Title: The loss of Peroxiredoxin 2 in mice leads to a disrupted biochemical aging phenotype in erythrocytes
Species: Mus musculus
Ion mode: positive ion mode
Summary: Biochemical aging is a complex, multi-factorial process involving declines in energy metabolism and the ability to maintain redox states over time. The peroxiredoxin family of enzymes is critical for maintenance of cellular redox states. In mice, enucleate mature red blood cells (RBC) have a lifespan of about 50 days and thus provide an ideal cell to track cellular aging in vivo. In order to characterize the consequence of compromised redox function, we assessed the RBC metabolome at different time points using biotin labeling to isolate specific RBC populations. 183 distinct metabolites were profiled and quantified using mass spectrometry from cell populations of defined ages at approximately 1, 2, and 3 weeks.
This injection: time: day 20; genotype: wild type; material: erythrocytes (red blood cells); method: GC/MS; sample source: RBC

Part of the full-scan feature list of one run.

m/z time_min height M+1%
55.1 12.65 1.0e5 -
67.1 12.66 9.5e4 -
147.3 12.67 2.0e5 -
117.1 12.67 8.8e4 -
83.2 12.68 6.4e4 -
199.2 12.68 1.1e5 -
191.2 12.68 7.7e4 -
85.1 12.68 2.3e5 12
125.3 12.68 1.6e5 -
55.1 12.68 1.2e5 -
101.2 12.68 1.1e5 -
98.9 12.68 1.1e5 -
153.1 12.68 7.0e4 -
155.2 12.68 6.5e4 -
124.6 12.68 6.1e4 -
100.9 12.69 8.4e4 -
239.2 12.70 6.8e4 -
318.4 12.71 7.3e4 -
133.3 12.72 7.3e4 -
206.6 12.73 2.5e5 -
117.0 12.73 8.3e4 -
341.2 12.73 6.6e4 -
209.2 12.75 1.0e5 -
129.0 12.75 6.4e4 -
191.0 12.75 9.6e4 -
117.2 12.75 8.5e4 -
66.0 12.76 6.3e4 -
95.1 12.77 6.3e4 -
282.2 12.78 7.3e4 -
326.2 12.79 6.4e4 -
206.4 12.79 1.4e5 -
135.1 12.79 6.6e4 -
193.4 12.79 6.1e4 -
208.1 12.81 1.8e5 -
117.2 12.81 5.9e4 -
131.0 12.81 7.8e4 -
221.2 12.81 8.6e4 -
57.2 12.81 6.5e4 -
71.2 12.83 6.4e4 -
280.8 12.83 6.4e4 -
204.3 12.85 1.3e5 -
76.2 12.85 9.0e4 -
96.4 12.85 8.0e4 -
72.2 12.85 1.1e5 -
245.3 12.85 6.3e4 -
193.1 12.86 8.4e4 -
205.1 12.86 7.6e4 -
91.2 12.86 7.8e4 -
149.3 12.86 7.0e4 -
69.1 12.88 6.4e4 -
281.1 12.88 1.9e5 -
72.7 12.88 2.1e5 -
96.0 12.90 8.0e4 -
282.2 12.90 7.4e4 -
283.2 12.90 7.1e4 -
74.3 12.90 6.4e4 -
191.2 12.91 8.4e4 -
190.9 12.91 8.1e4 -
204.3 12.92 6.4e4 -
72.2 12.92 9.7e4 -
298.8 12.93 7.5e4 -
117.2 12.93 6.3e4 -
193.1 12.94 8.7e4 -
67.2 12.94 6.0e4 -
69.0 12.94 6.3e4 -
95.0 12.95 6.8e4 -
221.3 12.95 6.5e4 -
191.1 12.96 9.0e4 -
203.9 12.96 7.7e4 -
76.0 12.96 6.8e4 -
280.6 12.96 6.7e4 -
204.3 12.97 9.0e4 -
77.1 12.97 7.0e4 -
129.0 12.98 6.9e4 -
206.0 12.98 9.6e4 -
76.5 12.99 6.1e4 -
146.1 13.00 6.3e4 -
131.1 13.00 6.2e4 -
190.8 13.02 8.6e4 -
191.1 13.03 9.4e4 -
146.0 13.04 6.6e4 -
95.1 13.06 1.2e5 -
131.0 13.06 8.6e4 -
96.7 13.06 5.9e4 -
104.1 13.06 2.4e5 -
69.1 13.06 2.1e5 -
89.4 13.06 1.9e5 -
117.1 13.06 1.9e5 -
119.1 13.06 1.8e5 -
56.2 13.06 1.7e5 -
70.2 13.06 1.4e5 -
65.1 13.06 1.3e5 -
79.1 13.06 1.2e5 -
132.2 13.06 1.2e5 -
83.1 13.06 1.1e5 -
96.1 13.06 1.0e5 -
106.1 13.06 1.0e5 -
120.1 13.06 7.4e4 -
59.0 13.06 6.1e4 -
78.1 13.07 1.8e5 -
77.0 13.07 1.5e5 -
132.5 13.07 1.2e5 -
85.2 13.07 1.0e5 -
103.3 13.07 8.8e4 -
118.5 13.07 8.3e4 -
82.2 13.07 7.2e4 -
54.2 13.07 6.1e4 -
280.8 13.08 1.2e5 -
146.5 13.08 1.0e5 -
221.2 13.09 6.4e4 -
372.1 13.09 1.3e5 13
301.1 13.10 6.5e4 -
298.7 13.10 6.7e4 -
97.1 13.10 6.2e4 -
149.2 13.11 2.2e5 15
354.8 13.11 7.3e4 -
267.1 13.11 6.9e4 -
206.4 13.13 1.5e5 -
209.5 13.13 6.5e4 -
145.2 13.13 6.0e4 -
114.9 13.13 6.1e4 -
117.1 13.16 6.9e4 -
280.4 13.16 6.7e4 -
90.9 13.16 6.0e4 -
72.3 13.16 1.8e5 -
67.1 13.16 8.7e4 -
80.0 13.16 6.9e4 -
79.1 13.17 1.2e5 -
131.2 13.17 1.2e5 -
78.2 13.17 6.5e4 -
129.0 13.17 6.3e4 -
95.5 13.17 6.7e4 -
192.1 13.17 6.2e4 -
94.1 13.17 5.9e4 -
135.1 13.18 5.9e4 -
81.1 13.19 8.2e4 -
91.2 13.19 6.0e4 -
96.1 13.20 9.0e4 -
193.1 13.21 9.0e4 -
206.5 13.22 2.0e5 -
311.3 13.22 1.8e5 -
149.1 13.22 5.9e4 -
146.1 13.22 6.6e4 -
341.0 13.22 1.1e5 -
315.2 13.22 7.0e4 28
205.1 13.23 6.1e4 -
312.3 13.24 6.9e4 -
117.1 13.24 7.8e4 -
191.1 13.25 1.2e5 -
148.1 13.25 1.0e5 -
145.8 13.25 7.6e4 -
267.1 13.25 9.5e4 -
71.9 13.25 1.2e5 -
282.2 13.25 1.1e5 -
221.1 13.25 9.6e4 -
341.3 13.25 8.2e4 -
326.6 13.26 6.1e4 -
355.0 13.26 5.9e4 -
209.1 13.28 1.3e5 -
93.1 13.28 7.9e4 -
71.1 13.28 6.3e4 -
206.6 13.29 2.6e5 -
221.2 13.29 6.7e4 -
146.7 13.30 1.9e5 -
282.1 13.30 6.2e4 -
149.0 13.31 1.1e5 -
204.7 13.31 5.9e4 -
299.2 13.32 1.4e5 -
72.2 13.32 1.2e5 -
206.3 13.32 1.4e5 -
116.1 13.32 6.2e4 -
91.1 13.32 5.9e4 -
133.0 13.33 1.1e5 -
311.4 13.33 6.7e4 -
69.1 13.33 7.1e4 -
221.1 13.34 6.3e4 -
133.4 13.35 7.8e4 -
273.2 13.36 1.0e5 -
186.1 13.36 8.0e4 -
149.2 13.36 7.7e4 -
132.1 13.36 7.7e4 -
156.3 13.36 7.1e4 -
55.1 13.37 8.0e4 -
186.4 13.37 7.9e4 -
155.2 13.37 6.9e4 -
317.1 13.37 6.9e4 -
548.3 13.37 6.2e4 -
296.2 13.37 8.5e4 20
145.2 13.37 6.5e4 -
128.1 13.37 6.2e4 -
74.1 13.37 1.9e5 -
69.1 13.37 7.7e4 -
59.1 13.37 6.7e4 -
311.2 13.38 6.9e4 -
95.1 13.38 6.1e4 -
135.2 13.39 7.8e4 -
210.3 13.39 6.6e4 -
341.1 13.39 1.1e5 -
205.9 13.39 8.6e4 -
129.1 13.40 8.2e4 -
